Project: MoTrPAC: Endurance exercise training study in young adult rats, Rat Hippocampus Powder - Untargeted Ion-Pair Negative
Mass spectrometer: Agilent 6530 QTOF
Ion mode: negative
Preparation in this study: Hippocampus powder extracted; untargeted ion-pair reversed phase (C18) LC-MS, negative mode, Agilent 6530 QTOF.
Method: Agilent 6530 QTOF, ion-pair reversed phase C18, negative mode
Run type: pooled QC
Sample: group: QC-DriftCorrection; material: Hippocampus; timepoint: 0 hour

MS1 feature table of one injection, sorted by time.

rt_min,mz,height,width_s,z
1.53,59.015,1.0e3,15,-
1.53,282.034,9.9e2,12,-
1.53,1126.060,9.6e2,14,-
1.53,1152.135,9.4e2,11,-
1.55,1050.154,4.2e3,12,1
1.55,1169.190,3.3e3,11,1
1.55,784.088,3.2e3,12,1
1.55,303.013,3.1e3,19,-
1.55,925.106,3.1e3,13,1
1.55,746.136,2.9e3,15,1
1.55,1066.124,2.8e3,12,1
1.55,726.070,2.7e3,15,-
1.55,1092.201,2.6e3,12,-
1.55,174.041,2.0e3,16,-
1.55,1106.074,1.3e3,14,-
1.55,943.072,1.1e3,12,-
1.55,1007.107,9.0e2,7,-
1.56,986.125,2.9e3,12,1
1.56,947.088,2.7e3,15,-
1.56,1030.089,2.2e3,10,-
1.56,318.988,1.8e3,15,-
1.56,826.138,1.5e3,12,-
1.56,973.160,1.0e3,15,-
1.56,921.011,9.5e2,13,-
1.56,1170.110,9.4e2,11,-
1.56,242.083,9.3e2,5,-
1.56,760.008,8.8e2,11,-
1.58,1191.173,3.6e3,13,-
1.58,704.088,3.3e3,15,1
1.58,1149.126,2.8e3,13,1
1.58,1008.108,2.7e3,14,-
1.58,1088.106,2.6e3,13,1
1.58,239.937,2.2e3,17,-
1.58,1165.097,2.1e3,12,-
1.58,1046.059,2.1e3,15,-
1.58,883.059,2.1e3,15,-
1.58,748.052,1.9e3,16,-
1.58,466.014,1.6e3,19,-
1.58,1084.091,1.2e3,15,-
1.58,901.028,1.2e3,14,-
1.58,1104.083,9.9e2,15,-
1.58,944.991,8.8e2,14,-
1.60,867.088,3.0e3,14,-
1.60,742.040,2.8e3,15,-
1.60,1127.142,2.5e3,10,1
1.60,460.004,2.2e3,17,-
1.60,1072.136,2.1e3,14,1
1.60,889.071,2.0e3,14,-
1.60,1110.091,1.7e3,14,-
1.60,1171.114,1.6e3,9,-
1.60,1062.027,1.2e3,17,-
1.60,562.070,1.0e3,15,-
1.60,911.054,1.0e3,15,-
1.61,1024.076,2.6e3,13,1
1.61,1171.104,2.0e3,13,-
1.61,969.071,1.5e3,13,-
1.61,1128.057,1.3e3,12,-
1.61,846.108,1.2e3,15,1
1.61,477.970,1.1e3,12,-
1.61,1086.010,8.9e2,12,-
1.63,764.023,2.7e3,16,-
1.63,601.021,2.4e3,15,1
1.63,1187.078,1.6e3,15,-
1.63,383.097,1.2e3,12,-
1.63,649.081,9.9e2,17,-
1.63,1144.021,8.7e2,7,-
1.65,905.040,2.4e3,14,-
1.65,623.004,2.0e3,17,-
1.65,607.034,1.7e3,17,-
1.65,481.987,1.6e3,9,-
1.65,1193.090,1.1e3,14,-
1.65,1084.005,9.3e2,13,-
1.65,1105.999,8.8e2,9,1
1.66,1068.039,1.7e3,13,-
1.66,786.005,1.4e3,13,-
1.66,1090.022,1.2e3,12,-
1.66,1052.074,1.1e3,17,1
1.66,1084.015,1.1e3,9,-
1.66,823.954,1.0e3,9,-
1.66,985.038,9.2e2,14,-
1.66,923.006,9.1e2,12,-
1.68,927.021,1.8e3,15,-
1.68,644.986,1.5e3,14,-
1.68,949.003,1.0e3,8,-
1.68,942.994,1.0e3,15,-
1.68,1148.038,9.6e2,13,-
1.68,933.029,8.9e2,8,-
1.70,629.015,1.1e3,14,-
1.70,1111.998,9.5e2,9,-
1.71,982.993,1.9e3,28,-
1.73,807.984,1.0e3,15,-
1.75,243.063,1.5e3,8,-
1.75,111.021,1.3e3,9,-
1.75,957.972,1.0e3,18,-
1.76,145.062,9.5e2,7,-
1.78,148.044,2.2e3,8,-
1.78,415.030,1.1e3,8,-
1.78,216.855,8.9e2,14,-
1.80,230.047,2.2e3,11,-
1.80,233.021,1.6e3,7,-
1.80,319.077,1.5e3,8,-
1.80,491.018,1.0e3,6,-
1.81,388.036,1.2e3,12,-
1.81,146.966,1.1e3,26,-
1.81,645.994,1.0e3,5,-
1.81,324.005,8.7e2,8,-
1.83,470.038,1.3e3,9,-
1.85,158.939,1.1e3,11,-
1.85,117.929,1.1e3,23,-
1.85,488.011,9.5e2,11,-
1.86,143.992,1.2e3,10,-
1.86,611.144,9.4e2,19,-
1.88,141.017,1.9e3,12,-
1.88,474.966,9.8e2,21,-
1.88,194.905,9.7e2,21,-
1.88,574.943,8.9e2,4,-
1.90,480.989,1.3e3,12,-
1.90,463.012,1.3e3,21,-
1.93,556.971,1.4e3,21,-
1.93,217.003,1.4e3,27,-
1.93,498.983,1.3e3,12,-
1.93,299.006,9.0e2,18,-
1.95,479.009,1.3e3,12,-
1.96,638.969,1.0e3,11,-
1.98,1038.933,1.9e3,112,-
1.98,456.997,1.4e3,22,-
1.98,592.935,9.1e2,11,-
1.98,315.002,8.8e2,7,-
2.00,490.963,1.1e3,10,-
2.00,561.002,1.0e3,13,-
2.00,1051.945,9.4e2,43,-
2.00,496.980,9.4e2,10,-
2.01,590.945,1.2e3,9,-
2.01,539.000,1.1e3,15,-
2.01,545.012,9.7e2,14,-
2.03,397.006,2.3e3,10,-
2.03,451.039,1.3e3,9,-
2.03,293.052,1.2e3,9,-
2.03,220.009,9.7e2,11,-
2.03,636.981,8.8e2,12,-
2.05,135.031,3.3e3,15,-
2.05,480.985,1.4e3,19,-
2.05,620.999,1.3e3,13,-
2.05,656.963,1.2e3,9,-
2.05,414.978,1.1e3,10,-
2.05,554.995,1.0e3,9,-
2.06,957.966,9.5e2,23,-
2.06,321.018,9.1e2,7,-
2.16,781.119,9.2e2,8,-
2.18,180.067,3.4e3,6,-
2.18,409.129,1.6e3,9,-
2.18,1062.018,1.0e3,12,-
2.20,562.206,1.9e3,7,-
2.20,250.952,1.6e3,10,-
2.20,480.203,1.6e3,6,-
2.20,486.221,1.5e3,6,-
2.20,415.148,1.1e3,10,-
2.20,236.003,1.0e3,15,-
2.20,568.226,1.0e3,7,-
2.20,710.051,9.3e2,11,-
2.21,491.133,1.7e3,9,-
2.21,530.188,1.5e3,7,-
2.21,333.144,1.2e3,8,-
2.21,536.209,9.3e2,4,-
2.21,535.101,9.2e2,7,-
2.21,639.298,9.1e2,4,-
2.21,699.120,9.0e2,7,-
2.21,573.132,8.8e2,8,-
2.23,325.043,1.4e3,8,-
2.23,215.064,1.2e3,7,-
2.26,99.926,1.1e3,33,-
2.28,630.042,9.0e2,8,-
2.28,446.067,8.7e2,9,-
2.30,982.998,1.5e3,29,-
2.30,546.040,1.3e3,29,-
2.31,424.136,1.9e3,9,-
2.31,623.132,1.6e3,19,-
2.31,605.158,1.5e3,19,-
2.33,441.153,2.9e3,10,-
2.33,212.091,1.8e3,18,-
2.33,616.088,1.4e3,8,-
2.33,370.081,1.3e3,23,-
2.33,376.098,9.9e2,10,-
2.35,447.173,2.7e3,11,-
2.35,442.262,2.3e3,8,-
2.35,523.157,2.2e3,13,-
2.35,600.249,2.0e3,11,-
2.35,130.088,1.9e3,14,-
2.35,878.254,1.3e3,9,-
2.35,681.142,1.2e3,14,-
2.35,583.151,1.1e3,7,-
2.35,722.261,1.0e3,4,-
2.35,111.021,1.0e3,6,-
2.35,802.270,9.7e2,5,-
2.35,713.227,9.7e2,6,-
2.35,849.350,9.6e2,7,-
2.35,687.157,9.2e2,17,-
2.35,776.206,9.1e2,18,-
2.35,591.109,9.0e2,10,-
2.36,567.190,2.4e3,9,-
2.36,558.165,2.4e3,7,-
2.36,612.202,1.9e3,9,-
2.36,676.233,1.6e3,15,-
2.36,459.127,1.6e3,11,-
2.36,694.205,1.5e3,8,-
2.36,778.277,1.5e3,7,-
2.36,529.175,1.4e3,21,-
2.36,559.163,1.4e3,8,-
2.36,607.291,1.4e3,5,-
2.36,595.340,1.4e3,6,-
2.36,536.220,1.3e3,7,-
2.36,645.170,1.1e3,11,-
2.36,618.223,1.1e3,6,-
2.36,659.141,1.1e3,6,-
2.36,588.104,1.0e3,8,-
2.36,700.227,9.7e2,19,-
2.36,824.399,9.6e2,4,-
2.36,517.141,9.2e2,10,-
2.38,430.224,4.0e3,8,-
2.38,512.227,3.6e3,8,1
2.38,714.247,3.5e3,7,-
2.38,594.231,3.2e3,6,-
2.38,702.293,3.0e3,8,1
2.38,589.320,2.9e3,6,-
2.38,518.246,2.9e3,9,1
2.38,130.945,2.8e3,15,-
2.38,555.236,2.4e3,7,-
2.38,720.267,2.2e3,7,-
2.38,289.185,2.2e3,10,-
2.38,665.304,2.1e3,6,-
2.38,365.170,2.1e3,9,-
2.38,671.323,2.1e3,6,-
2.38,765.278,1.7e3,8,-
2.38,541.129,1.6e3,19,-
2.38,569.187,1.5e3,6,-
2.38,699.113,1.5e3,16,-
2.38,784.296,1.5e3,10,-
2.38,564.178,1.4e3,9,-
2.38,796.253,1.4e3,6,-
2.38,448.195,1.4e3,5,-
2.38,683.274,1.4e3,9,-
2.38,689.294,1.3e3,5,-
2.38,524.267,1.3e3,9,-
2.38,701.093,1.3e3,13,-
2.38,742.396,1.3e3,5,-
2.38,716.244,1.2e3,5,-
2.38,855.366,1.2e3,5,-
2.38,818.380,1.1e3,4,-
2.38,465.147,1.1e3,10,-
2.38,646.179,1.0e3,7,-
2.38,872.234,9.7e2,5,-
2.38,708.310,9.7e2,5,-
2.38,428.075,9.6e2,6,-
2.38,753.327,9.3e2,7,-
2.38,606.177,8.8e2,17,-
2.40,359.151,3.1e3,9,-
2.40,631.220,2.7e3,11,-
2.40,696.274,2.6e3,8,-
2.40,583.299,2.3e3,7,-
2.40,487.089,1.7e3,9,-
2.40,649.194,1.6e3,11,-
2.40,565.183,1.6e3,9,-
2.40,543.198,1.5e3,10,-
2.40,576.157,1.5e3,8,-
2.40,530.200,1.5e3,8,-
2.40,412.112,1.4e3,9,-
2.40,489.137,1.3e3,11,-
2.40,124.008,1.2e3,22,-
2.40,599.142,1.2e3,24,-
2.40,611.173,1.1e3,15,-
2.40,688.185,1.1e3,10,-
2.40,809.249,9.7e2,9,-
2.41,625.202,4.0e3,10,1
2.41,643.173,2.8e3,10,-
2.41,472.126,2.5e3,14,-
2.41,662.189,2.2e3,10,-
2.41,665.156,1.2e3,13,-
2.41,707.205,1.2e3,11,-
2.41,545.045,1.1e3,9,-
2.41,325.065,1.1e3,13,-
2.41,674.141,1.0e3,11,-
2.41,676.140,8.8e2,8,-
2.41,656.175,8.8e2,5,-
2.43,554.128,2.6e3,14,-
2.43,512.081,2.4e3,13,-
2.43,647.181,1.8e3,10,-
2.43,540.044,1.5e3,10,-
2.43,725.175,1.5e3,13,-
2.43,360.998,1.5e3,16,-
2.43,494.110,1.4e3,13,-
2.43,696.125,1.3e3,12,-
2.43,543.049,1.3e3,14,-
2.43,807.183,1.2e3,7,-
2.43,552.059,1.2e3,13,-
2.43,617.111,1.1e3,13,-
2.43,342.988,1.1e3,12,-
2.43,827.217,1.1e3,8,-
2.43,543.129,9.0e2,11,-
2.43,653.200,8.7e2,11,-
2.45,402.159,3.0e3,11,-
2.45,478.143,3.0e3,14,-
2.45,430.077,2.5e3,10,-
2.45,359.003,2.4e3,19,-
2.45,509.114,2.0e3,11,-
2.45,134.048,1.7e3,11,-
2.45,572.101,1.5e3,16,-
2.45,536.058,1.5e3,13,-
2.45,560.148,1.5e3,15,-
2.45,1051.954,1.3e3,23,-
2.45,432.074,1.2e3,12,-
2.45,574.097,1.2e3,11,-
2.45,585.102,1.1e3,12,-
2.45,429.049,1.0e3,10,-
2.46,401.052,1.8e3,16,-
2.46,452.084,1.7e3,28,-
2.46,441.008,1.4e3,18,-
2.46,490.098,1.3e3,13,-
2.46,612.042,1.3e3,12,-
2.46,634.059,9.7e2,11,-
2.48,534.083,1.9e3,25,-
2.48,628.041,1.6e3,15,-
2.48,446.067,1.2e3,9,-
2.48,288.077,1.1e3,11,-
2.48,781.114,1.1e3,11,-
2.48,470.056,1.0e3,25,-
2.48,591.117,9.7e2,9,-
2.48,1079.945,9.7e2,11,-
2.50,505.036,1.6e3,11,-
2.50,548.035,1.1e3,4,-
2.50,528.067,1.0e3,29,-
2.50,957.970,9.1e2,46,-
2.51,423.034,2.1e3,12,-
2.51,516.993,1.3e3,16,-
2.51,483.054,1.2e3,9,-
2.51,616.081,1.2e3,8,-
2.53,581.022,1.0e3,6,-
2.53,587.039,8.8e2,8,-
2.55,556.967,1.3e3,8,-
2.55,632.955,1.1e3,10,-
2.55,523.006,1.1e3,13,-
2.55,720.967,1.1e3,11,-
2.61,580.985,9.8e2,23,-
2.63,556.971,1.8e3,19,-
2.63,656.951,1.5e3,8,-
2.63,558.965,1.4e3,19,-
2.63,474.968,1.3e3,19,-
2.63,714.957,9.2e2,15,-
2.63,700.930,9.2e2,8,-
2.65,638.971,1.7e3,18,-
2.65,217.003,1.5e3,30,-
2.65,598.958,1.2e3,18,-
2.65,498.982,1.0e3,19,-
2.65,772.916,9.8e2,15,-
2.65,703.002,9.4e2,11,-
2.66,538.998,1.5e3,15,-
2.66,456.995,1.3e3,14,-
2.66,482.984,1.1e3,8,-
2.66,720.974,1.0e3,20,-
2.66,574.948,9.1e2,13,-
2.66,658.941,8.7e2,12,-
2.68,480.985,1.5e3,16,-
2.68,545.015,1.1e3,16,-
2.68,656.939,9.7e2,5,-
2.68,532.922,9.1e2,14,-
2.70,662.989,9.3e2,20,-
2.71,463.011,1.8e3,19,-
2.71,621.000,1.4e3,17,-
2.71,534.915,1.0e3,9,-
2.71,616.920,9.5e2,20,-
2.76,576.938,1.1e3,22,-
2.79,516.954,1.1e3,17,-
2.83,1051.946,1.2e3,62,-
3.08,1037.932,3.9e3,114,-
3.16,680.962,1.0e3,25,-
3.18,1079.941,1.3e3,28,-
3.19,638.969,9.0e2,25,-
3.19,656.948,8.8e2,14,-
3.21,598.959,1.2e3,27,-
3.23,217.004,1.3e3,10,-
3.23,516.954,1.1e3,31,1
3.29,692.914,8.7e2,16,-
3.33,234.976,9.4e2,10,-
3.34,498.983,9.5e2,20,-
3.38,216.854,2.1e3,29,-
3.39,158.939,3.7e3,23,-
3.39,576.941,9.0e2,30,-
3.46,217.004,1.3e3,7,-
3.46,141.017,1.1e3,10,-
3.56,267.074,1.7e3,5,-
3.56,535.154,1.5e3,6,-
3.58,353.028,1.8e3,9,-
3.58,639.082,1.0e3,5,-
3.59,436.109,2.0e3,6,-
3.59,636.075,1.0e3,7,-
3.68,315.081,2.0e3,21,-
3.71,100.934,3.1e3,18,-
3.71,185.971,1.1e3,19,-
3.71,617.099,1.0e3,21,-
3.73,227.961,3.5e3,17,-
3.73,1033.988,1.5e3,199,-
